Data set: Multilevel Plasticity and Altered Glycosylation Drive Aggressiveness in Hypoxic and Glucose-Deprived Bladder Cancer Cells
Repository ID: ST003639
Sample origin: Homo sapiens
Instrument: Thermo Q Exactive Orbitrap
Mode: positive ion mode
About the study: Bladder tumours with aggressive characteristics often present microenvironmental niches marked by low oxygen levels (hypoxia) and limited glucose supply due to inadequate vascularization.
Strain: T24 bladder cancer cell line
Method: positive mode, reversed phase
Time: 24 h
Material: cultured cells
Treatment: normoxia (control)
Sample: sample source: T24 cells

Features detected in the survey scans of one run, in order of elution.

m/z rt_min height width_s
230.1750 3.84 3.5e5 6
246.2426 3.88 4.1e5 8
163.0389 3.92 4.3e6 384
143.9968 3.95 8.0e5 401
244.2058 3.97 1.1e6 8
180.9897 3.97 6.3e5 278
216.1958 3.99 3.7e5 6
81.5212 4.07 3.1e6 15
109.0228 4.16 6.0e5 196
199.9752 4.16 4.7e5 296
91.0281 4.16 3.4e5 226
89.5073 4.18 4.1e6 57
110.5221 4.18 7.0e5 39
151.1117 4.28 3.2e5 229
133.1013 4.35 3.1e5 222
144.1382 4.37 8.4e5 9
226.1800 4.39 4.5e6 6
244.1905 4.39 3.1e6 6
339.1363 4.39 3.3e5 8
81.5212 4.49 3.3e6 28
216.1593 4.49 3.4e5 8
188.1069 4.52 4.4e5 480
212.0197 4.54 1.6e6 9
173.1649 4.60 3.7e5 9
169.1223 4.60 3.5e5 23
110.5221 4.62 8.0e5 23
300.9201 4.62 3.9e5 244
89.5075 4.64 3.6e6 5
81.5212 4.64 3.2e6 10
98.0141 4.64 1.2e6 422
113.9663 4.66 3.5e5 6
99.0142 4.68 3.9e5 16
183.9887 4.73 5.0e5 278
111.0808 4.73 4.9e5 380
111.0920 4.75 6.2e5 440
328.9148 4.75 3.8e5 188
274.2737 4.81 3.3e6 9
154.9901 4.85 1.8e7 285
182.9851 4.85 9.5e6 278
318.2999 4.85 1.2e6 8
230.2477 4.85 5.7e5 8
271.9162 4.88 1.4e6 271
81.5212 4.90 3.3e6 10
152.9949 4.90 1.2e6 275
197.0008 4.90 3.3e5 234
84.0814 4.92 4.4e6 227
89.5073 4.92 3.7e6 33
79.0219 4.92 2.9e6 230
176.1433 4.92 1.1e6 800
125.9864 4.96 8.3e6 389
112.9671 4.96 3.6e6 398
136.0215 5.00 2.5e7 456
73.5325 5.00 3.8e5 316
99.0142 5.00 3.7e5 25
155.9905 5.02 4.1e5 273
110.0204 5.04 9.1e6 292
90.5264 5.06 4.2e6 412
81.5212 5.06 3.3e6 15
138.9953 5.06 8.4e5 265
301.1407 5.08 7.3e5 161
79.0219 5.11 3.4e6 61
123.0405 5.11 3.2e6 378
128.1071 5.11 1.3e6 466
113.9663 5.13 3.7e5 5
110.5221 5.15 7.6e5 75
158.1539 5.17 1.1e6 9
145.0352 5.17 1.1e6 228
89.0089 5.17 8.2e5 368
192.1382 5.21 5.2e6 9
440.2769 5.23 3.4e6 8
268.1148 5.23 9.5e5 8
260.1288 5.23 7.5e5 8
228.1957 5.25 1.3e6 14
250.1776 5.28 6.7e5 15
511.4718 5.32 1.1e6 5
497.4561 5.32 9.2e5 5
99.0142 5.34 3.4e5 20
81.5212 5.36 3.3e6 22
267.1172 5.42 3.9e5 9
440.2767 5.45 2.6e7 9
268.1149 5.45 6.0e6 9
104.1074 5.45 4.6e6 9
260.1288 5.45 3.6e6 9
239.6155 5.45 3.4e6 9
459.2501 5.45 1.4e6 6
467.2366 5.45 1.2e6 6
462.2586 5.45 1.1e6 8
267.6166 5.45 1.1e6 9
252.1400 5.45 1.0e6 9
524.2293 5.45 8.8e5 9
310.0909 5.45 7.3e5 10
540.2014 5.45 7.2e5 9
318.0772 5.45 4.9e5 10
486.2101 5.45 3.9e5 6
289.5777 5.45 3.9e5 10
482.2455 5.45 3.7e5 8
494.1963 5.45 3.4e5 6
466.7383 5.45 3.4e5 6
158.1539 5.49 2.1e6 10
99.0141 5.57 3.6e5 10
172.1695 5.59 6.4e5 9
102.0918 5.62 7.9e5 432
249.2058 5.64 3.5e6 9
271.1876 5.64 8.3e5 8
125.0381 5.64 4.8e5 366
173.1536 5.64 4.1e5 9
81.5212 5.66 3.1e6 10
112.9787 5.66 4.6e5 362
312.9426 5.68 5.3e5 268
302.3050 5.70 1.9e6 8
124.0413 5.70 4.2e5 371
151.0352 5.72 1.7e6 388
346.3312 5.72 4.0e5 9
81.5212 5.77 3.3e6 9
99.0142 5.77 3.5e5 24
126.9897 5.77 3.1e5 356
102.5359 5.79 6.3e5 317
74.0608 5.81 5.0e5 343
281.0944 5.83 5.0e5 9
81.5212 5.94 3.0e6 6
89.0715 5.96 1.9e6 280
102.1282 5.98 3.8e6 517
97.9918 5.98 2.1e6 269
300.2894 6.00 4.2e5 9
149.0233 6.06 2.2e7 10
177.0546 6.06 8.8e6 9
245.0782 6.06 2.8e6 9
223.0963 6.06 2.7e6 9
172.0518 6.06 5.8e5 9
180.0380 6.06 5.4e5 6
261.0521 6.06 5.0e5 9
190.0498 6.06 3.8e5 10
307.0485 6.06 3.5e5 8
323.0207 6.06 3.3e5 8
155.5285 6.06 3.2e5 8
229.1045 6.08 6.1e5 9
121.0287 6.08 3.8e5 26
89.5073 6.11 2.7e6 18
110.5221 6.13 6.7e5 69
184.0028 6.13 5.3e5 372
82.5377 6.15 1.0e6 414
100.0762 6.17 8.4e5 374
168.0161 6.21 3.3e5 333
327.0078 6.28 1.6e6 10
317.1357 6.28 9.0e5 8
277.1433 6.28 7.9e5 8
331.0018 6.28 5.0e5 10
214.1260 6.34 6.5e5 8
109.5220 6.36 2.0e6 327
153.9933 6.38 2.4e6 347
89.5076 6.38 2.1e6 8
88.0763 6.41 3.6e5 376
398.3262 6.45 1.6e6 9
79.0219 6.49 3.0e6 70
270.9193 6.49 4.2e5 155
94.0456 6.51 1.5e6 360
102.0343 6.54 6.9e6 331
167.0128 6.54 5.9e6 346
81.5212 6.54 3.0e6 25
181.9882 6.54 2.3e6 370
99.5316 6.54 3.5e5 402
330.3363 6.56 2.7e6 8
154.0049 6.56 3.6e5 312
374.3626 6.58 7.0e5 8
468.3081 6.58 3.5e5 8
453.1670 6.60 1.5e6 9
415.2110 6.62 3.6e6 8
432.2377 6.62 2.7e6 8
295.1100 6.62 1.7e6 8
437.1931 6.62 1.1e6 8
279.1380 6.62 9.0e5 8
119.0858 6.64 1.4e6 379
294.1130 6.64 4.8e5 8
238.1113 6.64 3.4e5 8
472.3417 6.69 7.2e5 8
448.3416 6.73 8.4e5 8
424.3416 6.73 5.2e5 10
186.1852 6.73 4.2e5 8
100.1126 6.82 4.6e5 406
114.0916 6.84 7.0e6 506
150.0372 6.84 2.4e6 457
474.3575 6.92 7.3e5 8
494.3238 6.94 5.9e5 8
108.0811 6.97 6.7e5 811
173.0856 6.99 9.0e5 798
227.2004 6.99 7.6e5 8
139.0178 7.01 1.7e6 284
81.5212 7.05 2.6e6 6
400.3418 7.05 7.3e5 8
415.2111 7.05 6.8e5 8
437.1932 7.05 3.9e5 9
453.1670 7.05 3.8e5 9
111.0395 7.10 7.8e5 300
255.9440 7.10 5.6e5 179
164.0668 7.14 3.4e5 298
79.0219 7.18 2.3e6 41
149.0597 7.18 7.3e5 8
337.1043 7.18 5.2e5 7
136.0137 7.18 3.3e5 25
84.0814 7.21 3.9e6 126
81.5212 7.23 2.6e6 14
426.3572 7.25 7.6e6 7
136.0307 7.29 4.3e5 22
174.1277 7.31 6.2e6 791
237.1847 7.31 3.6e5 13
259.1666 7.31 3.1e5 12
219.1742 7.34 4.5e5 17
408.2927 7.38 4.0e5 7
136.0115 7.38 3.5e5 28
309.1255 7.38 3.2e5 7
358.3676 7.40 1.1e6 7
402.3939 7.42 4.8e5 7
200.2009 7.45 6.3e5 13
156.9907 7.49 3.1e5 197
496.3394 7.58 4.0e5 8
122.5474 7.67 4.9e5 175
454.2924 7.75 4.5e5 7
496.3394 7.84 2.8e6 7
81.5212 7.84 1.9e6 25
104.1074 7.84 7.9e5 7
267.6467 7.84 5.1e5 7
288.1599 7.84 3.5e5 7
79.0219 7.86 1.8e6 36
327.0777 7.86 4.0e5 7
267.1717 7.93 4.3e5 9
522.3551 7.95 7.8e5 7
139.9878 8.02 4.8e5 196
265.2160 8.09 9.9e5 7
111.0206 8.09 5.9e5 190
480.3082 8.11 1.1e6 8
438.2976 8.13 1.5e6 7
522.3551 8.20 2.6e6 8
104.1074 8.20 8.5e5 8
280.6546 8.20 6.6e5 8
482.3603 8.22 4.5e5 8
308.2793 8.24 9.3e5 8
151.0965 8.24 3.5e5 11
245.1746 8.24 3.3e5 7
291.2527 8.26 8.0e5 8
247.2266 8.26 6.1e5 8
355.2240 8.26 3.8e5 7
81.5212 8.31 1.2e6 16
480.3446 8.31 3.4e5 9
464.3133 8.44 3.2e5 8
399.2504 8.47 2.1e6 7
163.0753 8.47 7.9e5 12
89.0715 8.49 1.4e6 28
313.1431 8.60 1.5e7 7
335.1250 8.60 4.8e6 7
351.0989 8.60 2.6e6 7
81.5212 8.60 8.8e5 24
319.1513 8.60 5.3e5 8
364.2691 8.64 6.5e5 7
143.1067 8.64 3.4e5 8
280.2633 8.64 3.3e5 7
269.2473 8.71 6.2e5 7
149.0119 8.76 4.9e5 8
279.1586 8.78 1.3e8 8
317.1146 8.78 5.2e6 9
223.0963 8.78 3.1e6 7
437.2079 8.78 1.2e6 5
363.1109 8.78 7.1e5 8
83.0610 8.78 5.6e5 378
641.2617 8.78 5.3e5 7
298.1323 8.78 5.1e5 7
167.0338 8.78 5.0e5 5
404.1376 8.78 4.4e5 9
302.0696 8.78 4.4e5 8
149.0232 8.80 2.0e8 8
205.0858 8.80 3.0e7 8
301.1406 8.80 1.5e7 9
190.0498 8.80 3.9e6 8
121.0286 8.80 3.9e6 8
285.1668 8.80 1.2e6 14
318.6455 8.80 1.1e6 7
579.2918 8.80 9.1e5 9
200.0832 8.80 8.2e5 9
220.5964 8.80 5.7e5 9
563.3181 8.80 4.3e5 10
279.1460 8.82 6.5e5 8
279.2860 8.82 4.2e5 5
279.1836 8.82 3.1e5 10
322.2950 9.00 4.1e5 8
261.2423 9.02 7.5e5 8
305.2684 9.02 3.3e5 11
482.3238 9.09 1.0e6 7
524.3707 9.22 7.3e5 8
84.0814 9.31 2.5e6 41
308.2581 9.34 5.4e5 7
403.2323 9.52 5.3e5 5
466.3290 9.52 5.2e5 8
502.3159 9.59 1.3e6 5
485.2894 9.59 7.8e5 5
336.3257 9.59 3.7e5 7
280.2632 9.61 4.8e5 7
228.2321 9.61 3.2e5 8
275.2579 9.70 6.3e5 7
703.5729 9.79 8.2e5 118
706.5363 9.79 4.7e5 118
251.0467 9.88 2.2e6 8
352.3208 9.91 5.8e5 7
84.0814 10.00 1.8e6 22
760.5823 10.02 2.0e6 108
758.5667 10.02 7.9e5 317
732.5517 10.04 1.6e6 111
810.5976 10.04 3.4e5 107
200.1645 10.13 3.1e5 7
256.2632 10.16 3.0e6 5
654.3305 10.34 8.6e5 5
637.3039 10.34 5.0e5 5
282.2789 10.38 1.6e6 7
315.2527 10.54 1.7e6 10
332.2792 10.54 3.4e5 8
106.0655 10.54 3.1e5 846
420.3315 10.56 2.6e6 7
270.2789 10.56 2.1e6 7
171.1379 10.56 6.6e5 9
164.0527 10.59 7.2e5 324
169.1699 10.61 5.7e5 345
335.2213 10.63 4.6e5 8
354.3363 10.63 3.8e5 8
282.2214 10.72 9.2e5 7
136.0215 10.77 4.8e7 39
228.1957 10.77 5.7e6 7
226.1800 10.77 3.9e6 7
192.0840 10.77 1.1e6 400
209.1535 10.77 9.2e5 9
244.1905 10.77 8.2e5 7
208.1695 10.77 7.2e5 5
191.1429 10.77 4.8e5 5
198.1852 10.77 4.7e5 5
173.1325 10.77 4.6e5 5
193.1587 10.77 3.3e5 5
117.1025 10.79 3.2e6 347
543.3824 10.86 3.4e5 5
144.9821 10.90 3.6e6 354
146.9803 10.90 1.5e6 353
228.1957 10.92 5.6e6 7
226.1800 10.92 2.5e6 7
244.1906 10.92 2.5e6 7
209.1536 10.92 6.5e5 7
198.1852 10.92 4.3e5 7
193.1587 10.92 3.2e5 7
124.0871 10.95 4.4e5 301
135.9802 10.95 3.2e5 15
149.0233 11.02 2.7e6 100
173.1648 11.02 6.2e5 347
136.0161 11.02 3.7e5 39
481.4435 11.04 8.8e5 285
271.2742 11.04 4.4e5 5
663.4521 11.06 4.0e6 55
680.4783 11.06 1.6e6 66
469.4434 11.06 3.3e5 297
136.0632 11.13 3.8e5 95
491.4277 11.17 1.2e6 254
501.4120 11.22 5.5e5 236
798.4652 11.22 4.5e5 61
479.4278 11.24 7.8e5 246
482.4470 11.24 3.1e5 239
284.2946 11.31 3.2e6 5
525.4121 11.31 3.3e5 241
494.4469 11.35 6.1e5 322
363.2527 11.35 6.0e5 16
504.4313 11.40 5.4e5 262
310.3102 11.47 5.2e5 5
489.4121 11.47 4.6e5 206
503.4276 11.49 1.5e6 292
495.4592 11.49 1.1e6 319
513.4121 11.49 4.8e5 233
492.4313 11.49 4.2e5 250
527.4277 11.56 9.5e5 323
516.4314 11.56 5.5e5 322
212.0197 11.56 5.3e5 267
496.4626 11.56 4.1e5 317
135.9789 11.74 3.7e5 31
136.0162 11.76 3.7e5 62
539.4276 11.85 5.3e5 323
195.1227 11.87 3.8e5 358
138.0172 11.96 1.4e6 317
684.2010 11.96 5.9e5 307
483.4592 11.96 5.4e5 317
136.0215 12.05 5.0e7 73
182.0092 12.05 7.7e5 322
136.0215 12.17 5.0e7 24
517.4434 12.17 2.2e6 320
507.4592 12.17 1.8e6 319
493.4434 12.17 1.8e6 323
529.4433 12.17 1.7e6 319
532.4626 12.17 5.9e5 316
553.4431 12.17 5.0e5 319
552.4805 12.17 4.2e5 293
505.4433 12.19 2.1e6 322
519.4591 12.19 1.7e6 323
515.4277 12.19 1.4e6 323
541.4433 12.19 9.3e5 319
543.4590 12.19 9.1e5 317
89.0715 12.19 7.0e5 11
555.4585 12.19 5.2e5 317
138.0773 12.24 1.8e6 296
531.4591 12.28 1.5e6 317
